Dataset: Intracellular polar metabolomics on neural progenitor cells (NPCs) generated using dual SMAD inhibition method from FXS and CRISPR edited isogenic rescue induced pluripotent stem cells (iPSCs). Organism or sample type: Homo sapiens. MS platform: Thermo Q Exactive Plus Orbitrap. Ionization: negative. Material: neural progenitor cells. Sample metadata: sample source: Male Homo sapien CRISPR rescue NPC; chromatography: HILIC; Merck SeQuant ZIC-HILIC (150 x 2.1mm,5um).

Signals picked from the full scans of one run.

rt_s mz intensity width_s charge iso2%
679 134.046 1.4e7 10 - -
679 286.068 1.4e6 9 1 -
680 304.079 4.1e6 10 1 -
680 172.957 3.3e6 12 - -
680 95.979 8.8e5 10 - -
682 94.979 1.7e7 16 - -
682 125.023 3.1e6 243 - -
683 154.946 1.6e6 12 - -
688 172.957 5.9e6 7 - -
691 422.088 2.4e6 10 1 3
695 154.946 3.4e6 12 - -
696 94.979 1.9e7 13 - -
696 306.077 1.3e6 65 1 -
701 154.946 3.6e6 16 - -
702 172.957 8.9e6 7 - -
706 94.979 1.9e7 12 - -
706 76.969 4.8e6 64 - -
711 579.028 5.9e6 10 1 5
714 135.944 2.5e6 39 - -
714 137.939 9.9e5 39 - -
717 172.957 6.7e6 7 - -
717 406.903 2.9e6 36 1 13
717 521.984 1.6e6 15 1 4
717 543.954 1.1e6 15 1 16
718 94.979 1.8e7 13 - -
718 484.881 1.1e6 38 1 -
725 94.979 1.9e7 13 - -
725 172.957 1.0e7 9 - -
732 76.969 4.7e6 16 - -
732 145.051 1.5e6 14 1 -
735 154.946 4.7e6 25 - -
735 173.957 1.3e6 26 1 4
737 94.979 1.9e7 12 - -
737 232.925 2.4e6 25 - -
737 292.892 1.1e6 26 - -
748 320.062 8.2e7 16 1 2
748 302.052 5.0e7 16 1 2
748 145.097 1.4e6 29 1 -
748 284.042 1.1e6 16 1 -
749 240.051 1.3e7 16 1 1
750 110.024 4.4e6 16 1 -
750 216.051 1.8e6 13 1 -
750 159.527 9.2e5 13 2 -
750 380.029 9.3e5 16 - -
760 94.979 2.0e7 16 - -
763 76.969 5.5e6 6 - -
764 94.979 2.2e7 12 - -
769 172.957 1.5e7 12 - -
770 76.969 5.2e6 10 - -
776 154.946 6.8e6 69 - -
776 232.925 3.4e6 182 - -
779 161.045 7.1e6 182 - -
779 173.103 5.5e6 22 1 -
779 131.081 1.5e6 22 1 -
779 306.077 1.1e6 45 1 -
784 106.040 5.7e6 49 - -
786 94.979 2.1e7 12 - -
786 172.957 1.7e7 23 1 -
787 173.957 1.7e6 197 - -
792 109.039 2.3e6 111 - -
795 76.969 4.7e6 4 - -
796 194.905 1.5e6 65 - -
797 292.892 1.4e6 195 - -
799 310.902 9.3e5 195 - -
800 172.957 1.5e7 7 - -
800 76.969 4.9e6 14 - -
802 94.979 2.0e7 6 - -
810 94.979 1.9e7 6 - -
810 112.936 2.4e6 13 - -
818 172.957 1.4e7 22 - -
818 76.969 4.6e6 13 - -
819 94.979 2.0e7 12 - -
831 89.023 2.0e6 172 - -
832 94.979 1.8e7 6 - -
835 76.969 4.5e6 17 - -
845 94.979 1.9e7 12 - -
845 172.957 1.5e7 22 - -
851 76.969 4.5e6 7 - -
854 154.946 5.4e6 17 - -
867 94.979 1.9e7 14 - -
867 172.957 1.3e7 6 - -
873 154.946 4.6e6 10 - -
874 172.957 1.3e7 7 - -
877 76.969 4.4e6 6 - -
883 94.979 1.8e7 12 - -
889 154.946 4.7e6 39 - -
889 76.969 4.4e6 10 - -
894 94.979 1.9e7 14 - -
910 94.979 1.8e7 10 - -
910 161.045 7.1e6 58 - -
922 172.957 1.1e7 12 - -
925 94.979 1.8e7 16 - -
929 154.946 4.2e6 10 - -
941 172.957 1.0e7 9 - -
942 94.979 1.8e7 12 - -
942 484.880 9.0e5 168 - -
946 172.957 9.4e6 7 - -
946 154.946 3.7e6 7 - -
951 406.903 2.8e6 166 - -
952 94.979 1.7e7 9 - -
957 94.992 1.0e6 9 - -
975 94.979 1.6e7 6 - -
981 94.979 1.6e7 14 - -
